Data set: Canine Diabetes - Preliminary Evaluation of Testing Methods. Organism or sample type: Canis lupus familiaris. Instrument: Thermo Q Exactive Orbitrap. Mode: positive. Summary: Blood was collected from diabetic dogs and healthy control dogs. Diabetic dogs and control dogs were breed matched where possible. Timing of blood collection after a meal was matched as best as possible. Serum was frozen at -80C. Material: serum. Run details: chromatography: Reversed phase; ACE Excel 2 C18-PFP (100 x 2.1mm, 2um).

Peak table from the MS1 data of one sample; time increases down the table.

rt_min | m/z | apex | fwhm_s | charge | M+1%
10.58 | 123.0488 | 8.1e5 | 248 | - | -
10.58 | 387.2732 | 3.5e5 | 3 | - | -
10.58 | 405.2837 | 3.3e5 | 3 | - | -
10.58 | 242.6321 | 2.9e5 | 3 | - | -
10.58 | 422.3104 | 2.3e5 | 3 | - | -
10.58 | 235.1300 | 1.5e5 | 5 | - | -
10.58 | 222.1189 | 1.2e5 | 3 | - | -
10.60 | 323.1454 | 1.5e5 | 5 | - | -
10.60 | 213.1478 | 1.4e5 | 5 | - | -
10.60 | 230.1743 | 1.3e5 | 4 | - | -
10.60 | 195.1374 | 8.8e4 | 7 | - | -
10.61 | 229.1429 | 1.9e5 | 4 | - | -
10.61 | 209.1532 | 1.6e5 | 3 | - | -
10.61 | 175.0750 | 1.1e5 | 4 | - | -
10.61 | 82.0190 | 9.2e4 | 5 | - | -
10.64 | 155.1427 | 1.8e5 | 14 | - | -
10.65 | 214.1795 | 2.3e5 | 15 | - | -
10.65 | 73.5316 | 1.2e5 | 8 | - | -
10.65 | 601.1887 | 9.7e4 | 3 | - | -
10.65 | 238.1431 | 8.7e4 | 3 | - | -
10.66 | 199.1799 | 2.5e5 | 4 | - | -
10.66 | 89.0081 | 1.5e5 | 7 | - | -
10.66 | 215.1272 | 1.1e5 | 4 | - | -
10.67 | 256.1072 | 2.3e5 | 3 | - | -
10.67 | 180.5283 | 1.7e5 | 3 | - | -
10.69 | 167.0698 | 1.6e5 | 3 | - | -
10.70 | 210.1847 | 4.0e5 | 3 | - | -
10.70 | 92.5223 | 3.3e5 | 12 | - | -
10.70 | 236.1615 | 2.5e5 | 15 | - | -
10.71 | 90.5041 | 8.2e4 | 5 | - | -
10.71 | 232.1902 | 7.7e4 | 2 | - | -
10.72 | 82.5371 | 2.8e5 | 5 | - | -
10.72 | 558.4204 | 1.9e5 | 6 | 1 | 31
10.74 | 95.0438 | 2.4e5 | 5 | - | -
10.76 | 335.2207 | 2.9e5 | 4 | 1 | 20
10.76 | 353.2316 | 2.9e5 | 3 | - | -
10.76 | 216.6061 | 1.1e5 | 2 | - | -
10.76 | 317.2102 | 9.9e4 | 2 | - | -
10.76 | 151.1113 | 7.6e4 | 6 | - | -
10.78 | 90.5067 | 6.3e5 | 15 | - | -
10.79 | 82.0221 | 5.0e5 | 15 | - | -
10.79 | 327.1405 | 1.9e5 | 3 | - | -
10.80 | 89.5066 | 9.5e5 | 12 | - | -
10.82 | 92.5223 | 2.8e5 | 40 | - | -
10.82 | 95.0443 | 2.3e5 | 4 | - | -
10.82 | 83.5168 | 2.0e5 | 6 | - | -
10.83 | 91.5045 | 2.4e5 | 44 | - | -
10.87 | 187.1259 | 5.7e5 | 3 | - | -
10.87 | 147.5694 | 2.4e5 | 4 | - | -
10.88 | 135.5597 | 1.0e6 | 4 | - | -
10.88 | 158.0808 | 9.6e5 | 4 | - | -
10.88 | 169.0624 | 9.4e5 | 3 | 2 | 15
10.88 | 90.5067 | 6.6e5 | 11 | - | -
10.88 | 112.0755 | 4.7e5 | 4 | - | -
10.88 | 148.5492 | 3.7e5 | 4 | - | -
10.88 | 86.0963 | 3.0e5 | 4 | - | -
10.88 | 199.1071 | 2.3e5 | 4 | - | -
10.88 | 127.0564 | 1.7e5 | 4 | - | -
10.88 | 352.1534 | 1.7e5 | 4 | - | -
10.88 | 467.0942 | 1.7e5 | 3 | - | -
10.88 | 311.1268 | 1.6e5 | 4 | - | -
10.88 | 106.0411 | 1.4e5 | 3 | - | -
10.88 | 213.1479 | 1.1e5 | 4 | - | -
10.88 | 339.1406 | 1.1e5 | 9 | - | -
10.88 | 276.1173 | 1.1e5 | 3 | - | -
10.88 | 136.0616 | 1.1e5 | 3 | - | -
10.89 | 102.0081 | 2.1e5 | 11 | - | -
10.89 | 202.2160 | 1.0e5 | 3 | - | -
10.92 | 269.1376 | 8.2e5 | 3 | - | -
10.92 | 261.1090 | 3.7e5 | 4 | 1 | 15
10.95 | 353.2290 | 9.7e5 | 3 | 1 | 19
10.95 | 512.3339 | 7.1e5 | 7 | 1 | 30
10.95 | 205.6138 | 7.1e5 | 3 | 2 | 19
10.95 | 313.2364 | 6.2e5 | 3 | - | -
10.95 | 348.2736 | 2.2e5 | 3 | - | -
10.95 | 275.6438 | 1.9e5 | 6 | 2 | 24
10.95 | 235.1133 | 1.5e5 | 3 | - | -
10.95 | 139.1115 | 1.3e5 | 9 | - | -
10.95 | 73.5316 | 1.1e5 | 4 | - | -
10.95 | 163.1114 | 1.0e5 | 3 | - | -
10.95 | 534.3149 | 7.6e4 | 2 | - | -
10.95 | 183.1375 | 7.5e4 | 6 | - | -
10.96 | 366.2842 | 1.7e5 | 5 | 1 | 21
10.96 | 83.5168 | 1.6e5 | 6 | - | -
10.99 | 89.5066 | 8.8e5 | 11 | - | -
10.99 | 104.1067 | 3.5e5 | 7 | - | -
10.99 | 95.0438 | 2.2e5 | 13 | - | -
10.99 | 89.0081 | 1.9e5 | 19 | - | -
10.99 | 253.1040 | 1.3e5 | 4 | - | -
10.99 | 371.2396 | 9.6e4 | 6 | - | -
11.00 | 73.5316 | 1.3e5 | 3 | - | -
11.03 | 261.1090 | 6.8e5 | 4 | - | -
11.03 | 163.0750 | 9.1e4 | 4 | - | -
11.04 | 239.1271 | 1.8e5 | 4 | - | -
11.05 | 163.0387 | 2.5e5 | 3 | - | -
11.05 | 195.0647 | 1.3e5 | 3 | - | -
11.07 | 427.2657 | 9.9e5 | 5 | 1 | 22
11.07 | 205.6137 | 9.0e5 | 3 | 2 | 20
11.07 | 313.2364 | 7.5e5 | 3 | 1 | 17
11.07 | 192.1378 | 7.1e5 | 3 | - | -
11.07 | 295.2260 | 5.5e5 | 3 | 1 | 23
11.07 | 327.1406 | 3.0e5 | 3 | 1 | 17
11.07 | 348.2736 | 2.8e5 | 3 | - | -
11.07 | 222.1189 | 2.5e5 | 5 | 2 | 29
11.07 | 82.5371 | 2.3e5 | 6 | - | -
11.07 | 213.6000 | 2.0e5 | 3 | - | -
11.07 | 83.5168 | 1.7e5 | 12 | - | -
11.07 | 235.1134 | 1.6e5 | 3 | - | -
11.07 | 185.1161 | 1.5e5 | 5 | - | -
11.07 | 385.1825 | 9.7e4 | 4 | - | -
11.07 | 322.1857 | 7.5e4 | 2 | - | -
11.08 | 405.2836 | 6.2e5 | 5 | 1 | 23
11.08 | 195.1738 | 2.7e5 | 3 | - | -
11.08 | 199.1687 | 1.5e5 | 3 | - | -
11.08 | 387.2730 | 1.4e5 | 5 | - | -
11.08 | 177.1634 | 1.1e5 | 3 | - | -
11.10 | 616.4625 | 1.7e5 | 5 | 1 | 44
11.11 | 293.1715 | 1.0e5 | 6 | - | -
11.13 | 89.0081 | 2.3e5 | 7 | - | -
11.13 | 90.5041 | 7.8e4 | 7 | - | -
11.14 | 253.0813 | 6.3e5 | 3 | - | -
11.14 | 209.0916 | 2.4e5 | 4 | - | -
11.14 | 79.0178 | 2.0e5 | 20 | - | -
11.14 | 311.1457 | 1.4e5 | 4 | - | -
11.14 | 172.1692 | 1.1e5 | 4 | - | -
11.14 | 500.3790 | 9.6e4 | 11 | 1 | 28
11.16 | 181.0403 | 2.5e5 | 4 | 2 | 19
11.16 | 223.0631 | 1.1e5 | 4 | - | -
11.17 | 89.5066 | 9.2e5 | 8 | - | -
11.17 | 90.5067 | 9.1e5 | 12 | - | -
11.17 | 157.1221 | 2.0e5 | 8 | 1 | 12
11.17 | 73.5316 | 1.5e5 | 10 | - | -
11.18 | 134.0445 | 4.0e5 | 4 | - | -
11.18 | 124.5435 | 2.1e5 | 149 | - | -
11.18 | 293.1716 | 1.3e5 | 3 | - | -
11.18 | 456.3522 | 1.1e5 | 10 | 1 | 32
11.21 | 73.5316 | 1.3e5 | 6 | - | -
11.21 | 183.1376 | 1.2e5 | 6 | - | -
11.22 | 70.0124 | 5.3e5 | 3 | - | -
11.22 | 412.3258 | 1.2e5 | 9 | 1 | 31
11.25 | 83.5168 | 1.7e5 | 6 | - | -
11.26 | 215.1637 | 3.6e5 | 3 | - | -
11.26 | 89.0081 | 2.1e5 | 7 | - | -
11.26 | 197.1532 | 1.5e5 | 5 | - | -
11.26 | 168.0855 | 1.5e5 | 3 | - | -
11.29 | 89.5066 | 8.2e5 | 4 | - | -
11.29 | 193.1584 | 1.7e5 | 18 | 1 | 9
11.30 | 134.0446 | 4.0e5 | 4 | - | -
11.30 | 178.0343 | 1.0e5 | 3 | - | -
11.30 | 82.0192 | 9.2e4 | 9 | - | -
11.31 | 268.1876 | 4.4e5 | 16 | - | -
11.31 | 211.1688 | 2.5e5 | 17 | - | -
11.31 | 82.5371 | 2.3e5 | 30 | - | -
11.31 | 266.1509 | 2.2e5 | 17 | - | -
11.31 | 73.5316 | 1.0e5 | 3 | - | -
11.31 | 175.1478 | 9.9e4 | 15 | - | -
11.33 | 229.1795 | 1.1e5 | 15 | - | -
11.34 | 174.6012 | 3.6e5 | 15 | - | -
11.35 | 83.5168 | 1.9e5 | 4 | - | -
11.35 | 281.1719 | 8.4e4 | 6 | - | -
11.36 | 82.0220 | 4.4e5 | 4 | - | -
11.36 | 225.1955 | 2.8e5 | 4 | - | -
11.36 | 89.0081 | 2.7e5 | 7 | - | -
11.39 | 261.1379 | 8.1e5 | 4 | 1 | 19
11.39 | 331.2471 | 2.5e5 | 4 | 1 | 17
11.39 | 646.4727 | 8.3e4 | 11 | - | -
11.40 | 273.2529 | 2.7e5 | 16 | 1 | 17
11.40 | 229.1217 | 2.1e5 | 3 | - | -
11.40 | 259.2373 | 2.1e5 | 17 | - | -
11.40 | 181.1219 | 1.4e5 | 4 | - | -
11.40 | 369.1879 | 8.8e4 | 2 | - | -
11.41 | 149.0233 | 1.0e5 | 3 | - | -
11.41 | 493.3526 | 9.1e4 | 11 | 2 | 40
11.43 | 164.0599 | 5.6e5 | 4 | - | -
11.43 | 154.0335 | 4.7e5 | 3 | - | -
11.43 | 186.0546 | 4.7e5 | 2 | - | -
11.43 | 173.0461 | 3.3e5 | 4 | - | -
11.43 | 310.1015 | 2.6e5 | 3 | - | -
11.43 | 151.5327 | 2.6e5 | 3 | - | -
11.43 | 376.2011 | 2.4e5 | 4 | 1 | 31
11.43 | 145.5301 | 2.2e5 | 4 | - | -
11.43 | 386.1377 | 2.1e5 | 4 | - | -
11.43 | 149.0594 | 2.0e5 | 4 | - | -
11.43 | 152.5328 | 2.0e5 | 3 | 2 | 21
11.43 | 103.0540 | 2.0e5 | 3 | - | -
11.43 | 167.0833 | 1.9e5 | 4 | - | -
11.43 | 172.0456 | 1.9e5 | 3 | - | -
11.43 | 345.1111 | 1.8e5 | 4 | - | -
11.43 | 144.0483 | 1.5e5 | 3 | - | -
11.43 | 167.5376 | 1.5e5 | 3 | - | -
11.43 | 289.0485 | 1.3e5 | 3 | - | -
11.43 | 350.0900 | 1.2e5 | 3 | - | -
11.43 | 152.5519 | 1.1e5 | 3 | - | -
11.43 | 156.0708 | 1.1e5 | 3 | - | -
11.43 | 602.4477 | 1.1e5 | 11 | 1 | 41
11.43 | 190.0856 | 1.1e5 | 3 | - | -
11.43 | 171.5475 | 9.6e4 | 3 | - | -
11.43 | 98.0964 | 7.8e4 | 4 | - | -
11.43 | 353.2300 | 7.7e4 | 6 | - | -
11.44 | 84.0637 | 7.2e5 | 7 | - | -
